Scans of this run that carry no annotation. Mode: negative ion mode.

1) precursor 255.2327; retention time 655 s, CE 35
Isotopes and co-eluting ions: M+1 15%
74.993 ... 2 | 76.990 ... 1
148.961 ... 1 | 172.976 ... 2
188.953 ... 1 | 214.933 ... 1
215.943 ... 1 | 216.769 ... 1
216.782 ... 3 | 228.088 ... 1
228.933 ... 1 | 241.911 ... 1
241.923 ... 2 | 241.934 ... 1
242.922 ... 1 | 250.939 ... 1
255.233 ... 100

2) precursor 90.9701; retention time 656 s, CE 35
50.002 ... 6 | 53.942 ... 1
59.966 ... 1 | 64.018 ... 1
74.990 ... 8 | 75.961 ... 1
90.970 ... 100

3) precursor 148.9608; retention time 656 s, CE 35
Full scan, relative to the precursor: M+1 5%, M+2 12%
74.993 ... 54 | 75.993 ... 2
90.932 ... 2 | 106.040 ... 1
148.961 ... 100

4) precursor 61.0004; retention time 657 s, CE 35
60.992 ... 100

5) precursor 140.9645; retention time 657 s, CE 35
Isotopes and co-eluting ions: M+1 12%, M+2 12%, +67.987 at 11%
63.961 ... 3 | 74.993 ... 100
75.993 ... 3

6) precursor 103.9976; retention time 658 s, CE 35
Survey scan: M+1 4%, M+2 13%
50.073 ... 17 | 60.008 ... 100
65.008 ... 19

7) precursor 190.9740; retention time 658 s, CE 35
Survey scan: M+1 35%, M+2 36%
74.993 ... 1 | 76.990 ... 1
90.970 ... 3 | 108.056 ... 1
132.983 ... 2 | 134.981 ... 1
150.958 ... 4 | 164.939 ... 7
190.974 ... 100

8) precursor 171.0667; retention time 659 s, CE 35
65.013 ... 4 | 74.993 ... 49
90.970 ... 17 | 91.029 ... 3
111.080 ... 2 | 119.024 ... 2
132.056 ... 7 | 132.983 ... 100
133.984 ... 4 | 146.035 ... 4
154.947 ... 46 | 154.958 ... 11

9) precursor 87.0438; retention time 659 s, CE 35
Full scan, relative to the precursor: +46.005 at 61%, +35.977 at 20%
54.866 ... 5 | 67.542 ... 5
72.137 ... 5 | 72.324 ... 5
77.497 ... 5 | 79.878 ... 5
80.403 ... 4 | 84.454 ... 5
87.044 ... 100

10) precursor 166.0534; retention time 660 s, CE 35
79.956 ... 51 | 80.964 ... 4
122.032 ... 2 | 166.054 ... 100

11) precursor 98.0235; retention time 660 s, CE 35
63.057 ... 3 | 85.065 ... 3
98.024 ... 100

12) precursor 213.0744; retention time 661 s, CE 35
63.961 ... 10 | 64.969 ... 21
65.968 ... 1 | 66.965 ... 1
92.049 ... 3 | 93.033 ... 1
93.053 ... 3 | 136.043 ... 3
137.046 ... 2 | 141.001 ... 4
142.004 ... 5 | 146.097 ... 1
147.100 ... 7 | 148.112 ... 2
149.116 ... 12 | 156.012 ... 2
157.015 ... 2 | 213.078 ... 100

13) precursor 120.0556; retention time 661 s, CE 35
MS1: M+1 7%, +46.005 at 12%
61.987 ... 8 | 65.013 ... 5
65.997 ... 2 | 70.900 ... 1
76.899 ... 1 | 79.029 ... 5
85.051 ... 1 | 94.992 ... 2
105.032 ... 2 | 114.868 ... 1
120.056 ... 100

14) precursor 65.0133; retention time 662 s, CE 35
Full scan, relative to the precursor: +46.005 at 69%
64.006 ... 2 | 64.969 ... 2
65.013 ... 100

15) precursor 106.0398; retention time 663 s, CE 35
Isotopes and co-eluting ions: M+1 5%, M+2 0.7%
59.995 ... 3 | 64.018 ... 13
65.013 ... 15 | 79.029 ... 1
94.950 ... 1 | 103.919 ... 1
106.040 ... 100

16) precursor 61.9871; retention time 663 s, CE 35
61.987 ... 100 | 61.995 ... 16

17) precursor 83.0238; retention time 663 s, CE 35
58.979 ... 1 | 65.013 ... 1
68.000 ... 1 | 83.024 ... 100

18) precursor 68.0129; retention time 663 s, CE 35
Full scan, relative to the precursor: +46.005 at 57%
50.002 ... 42 | 65.997 ... 3
68.013 ... 100

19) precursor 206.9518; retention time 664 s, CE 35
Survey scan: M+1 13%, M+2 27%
74.993 ... 3 | 126.904 ... 1
132.983 ... 6 | 140.965 ... 1
188.941 ... 1 | 206.952 ... 100

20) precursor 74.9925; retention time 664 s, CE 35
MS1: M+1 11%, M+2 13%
74.993 ... 100

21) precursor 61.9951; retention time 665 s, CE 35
61.987 ... 100 | 61.995 ... 17

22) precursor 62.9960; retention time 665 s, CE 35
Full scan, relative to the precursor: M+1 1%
60.992 ... 1 | 62.996 ... 100

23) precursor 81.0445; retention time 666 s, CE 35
54.018 ... 1 | 64.018 ... 4
65.013 ... 16 | 81.045 ... 100

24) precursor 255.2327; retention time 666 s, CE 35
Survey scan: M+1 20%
74.993 ... 2 | 132.983 ... 1
148.961 ... 1 | 172.976 ... 2
202.955 ... 1 | 214.933 ... 1
215.943 ... 1 | 222.178 ... 1
224.959 ... 1 | 228.933 ... 1
228.944 ... 1 | 241.911 ... 1
241.923 ... 3 | 241.934 ... 1
242.922 ... 1 | 250.939 ... 1
255.233 ... 100

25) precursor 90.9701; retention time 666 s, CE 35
50.002 ... 8 | 50.969 ... 1
64.018 ... 1 | 65.013 ... 1
70.906 ... 1 | 74.041 ... 1
74.990 ... 8 | 90.970 ... 100

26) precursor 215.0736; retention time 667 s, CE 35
65.957 ... 12 | 66.965 ... 23
74.993 ... 4 | 81.952 ... 1
92.049 ... 3 | 93.053 ... 4
132.983 ... 6 | 136.023 ... 1
138.038 ... 3 | 139.042 ... 2
142.996 ... 3 | 144.000 ... 4
144.008 ... 4 | 147.100 ... 8
148.961 ... 36 | 149.116 ... 13
149.962 ... 1 | 158.007 ... 2
159.011 ... 2 | 171.019 ... 2
172.003 ... 1 | 174.940 ... 10
188.954 ... 3 | 192.951 ... 7
192.972 ... 2 | 215.074 ... 100

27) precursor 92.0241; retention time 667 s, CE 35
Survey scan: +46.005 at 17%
50.002 ... 7 | 65.013 ... 100
71.103 ... 3 | 75.989 ... 3
83.059 ... 3 | 92.024 ... 88

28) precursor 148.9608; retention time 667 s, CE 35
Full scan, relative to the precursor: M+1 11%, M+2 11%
74.993 ... 57 | 75.993 ... 2
90.932 ... 2 | 90.970 ... 1
106.040 ... 1 | 148.961 ... 100

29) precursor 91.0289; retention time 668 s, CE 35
50.002 ... 19 | 59.966 ... 7
64.018 ... 5 | 64.886 ... 4
74.990 ... 60 | 86.907 ... 5
91.029 ... 100

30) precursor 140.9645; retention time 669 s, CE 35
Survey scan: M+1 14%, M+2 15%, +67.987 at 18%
63.961 ... 4 | 74.993 ... 100
79.956 ... 10 | 140.965 ... 2

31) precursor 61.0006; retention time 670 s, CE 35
60.992 ... 100

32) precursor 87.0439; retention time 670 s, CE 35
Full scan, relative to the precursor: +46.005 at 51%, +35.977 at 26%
65.052 ... 5 | 70.940 ... 5
71.035 ... 5 | 74.088 ... 5
81.078 ... 5 | 87.044 ... 100

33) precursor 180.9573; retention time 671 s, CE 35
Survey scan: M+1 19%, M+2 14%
74.993 ... 100 | 140.965 ... 45
158.975 ... 16 | 180.957 ... 5

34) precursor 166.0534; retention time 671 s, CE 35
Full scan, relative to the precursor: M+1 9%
74.993 ... 1 | 79.956 ... 44
80.964 ... 4 | 122.032 ... 2
154.968 ... 3 | 166.053 ... 100

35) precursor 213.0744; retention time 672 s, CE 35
63.961 ... 9 | 64.969 ... 20
65.968 ... 1 | 66.965 ... 1
92.049 ... 3 | 93.053 ... 3
136.043 ... 3 | 137.046 ... 2
141.001 ... 4 | 142.004 ... 4
146.096 ... 1 | 147.100 ... 7
148.112 ... 1 | 149.116 ... 11
156.012 ... 1 | 157.015 ... 2
213.078 ... 100

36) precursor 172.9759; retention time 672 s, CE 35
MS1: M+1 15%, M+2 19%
65.013 ... 3 | 74.993 ... 48
80.964 ... 2 | 90.970 ... 15
91.029 ... 2 | 132.056 ... 7
132.983 ... 100 | 133.984 ... 4
146.035 ... 3 | 154.947 ... 44
154.958 ... 10 | 172.976 ... 89

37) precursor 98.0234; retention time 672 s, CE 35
53.024 ... 3 | 57.975 ... 7
98.024 ... 100

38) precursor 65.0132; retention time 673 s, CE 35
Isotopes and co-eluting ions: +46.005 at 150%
63.961 ... 1 | 64.006 ... 2
64.969 ... 2 | 65.013 ... 100

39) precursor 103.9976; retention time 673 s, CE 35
57.482 ... 16 | 60.008 ... 100
66.371 ... 18 | 67.339 ... 15
67.341 ... 18 | 67.362 ... 23
67.365 ... 27 | 70.237 ... 18
70.258 ... 19 | 71.515 ... 17
73.323 ... 16 | 73.330 ... 17
73.346 ... 23 | 73.348 ... 24
73.353 ... 21 | 79.982 ... 16
83.790 ... 17 | 92.379 ... 20

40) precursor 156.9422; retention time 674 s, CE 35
74.993 ... 17 | 78.972 ... 2
79.980 ... 2 | 90.970 ... 100
92.049 ... 5 | 93.053 ... 26
115.029 ... 3 | 130.040 ... 9
133.984 ... 9 | 156.943 ... 6

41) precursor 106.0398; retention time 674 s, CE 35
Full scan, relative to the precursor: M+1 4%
59.995 ... 3 | 64.018 ... 11
65.013 ... 17 | 79.029 ... 1
87.924 ... 1 | 102.922 ... 1
103.919 ... 2 | 106.040 ... 100

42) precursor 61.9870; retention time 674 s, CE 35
61.987 ... 100 | 61.995 ... 17

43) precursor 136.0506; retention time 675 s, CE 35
51.962 ... 14 | 63.961 ... 15
65.013 ... 16 | 65.997 ... 20
77.013 ... 17 | 77.092 ... 16
93.044 ... 21 | 96.032 ... 25
106.040 ... 18 | 109.040 ... 31
118.040 ... 30 | 136.051 ... 100

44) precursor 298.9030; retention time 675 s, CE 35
70.995 ... 6 | 74.083 ... 4
74.993 ... 7 | 79.956 ... 7
124.006 ... 12 | 147.983 ... 4
148.961 ... 6 | 192.951 ... 5
206.952 ... 67 | 246.945 ... 23
250.963 ... 12 | 258.944 ... 12
263.911 ... 21 | 269.954 ... 27
272.900 ... 6 | 272.925 ... 100
280.969 ... 23 | 285.905 ... 8
290.939 ... 6 | 290.956 ... 32
298.905 ... 53

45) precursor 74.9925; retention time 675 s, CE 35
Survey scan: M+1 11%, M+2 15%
59.966 ... 1 | 74.993 ... 100

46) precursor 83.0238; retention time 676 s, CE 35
54.001 ... 1 | 62.973 ... 1
65.013 ... 1 | 66.050 ... 1
83.024 ... 100

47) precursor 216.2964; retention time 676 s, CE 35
51.001 ... 7 | 66.965 ... 20
67.956 ... 9 | 68.964 ... 17
68.969 ... 11 | 74.993 ... 38
75.993 ... 9 | 92.049 ... 8
103.134 ... 9 | 132.983 ... 10
133.984 ... 10 | 134.981 ... 15
140.043 ... 8 | 144.008 ... 100
145.011 ... 14 | 148.113 ... 14
148.961 ... 12 | 149.961 ... 46
150.119 ... 9 | 150.959 ... 67
175.941 ... 14 | 176.938 ... 14
194.949 ... 8

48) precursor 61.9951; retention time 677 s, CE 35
61.987 ... 100 | 61.995 ... 17

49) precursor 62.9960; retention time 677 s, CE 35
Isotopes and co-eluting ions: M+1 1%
60.992 ... 1 | 62.996 ... 100

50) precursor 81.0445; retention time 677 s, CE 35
56.921 ... 1 | 64.018 ... 5
65.013 ... 17 | 67.962 ... 1
81.045 ... 100

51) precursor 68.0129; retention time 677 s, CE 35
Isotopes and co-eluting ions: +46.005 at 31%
50.002 ... 37 | 56.088 ... 1
62.966 ... 1 | 65.997 ... 4
68.013 ... 100

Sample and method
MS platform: Q Exactive
Study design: Stable-isotope probing of natural marine microbial communities from Puget Sound seawater spiked with 13C7,15N-labelled homarine. Particulate samples were collected over a time course (0 to 96 hours) to track homarine degradation products, with unamended seawater as control.
Preparation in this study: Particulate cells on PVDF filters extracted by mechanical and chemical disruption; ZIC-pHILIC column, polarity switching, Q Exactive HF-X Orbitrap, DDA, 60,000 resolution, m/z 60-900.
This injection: run type: standard; material: standard mix of compounds in water; method: HILIC negative mode DDA; sample source: Standards
Data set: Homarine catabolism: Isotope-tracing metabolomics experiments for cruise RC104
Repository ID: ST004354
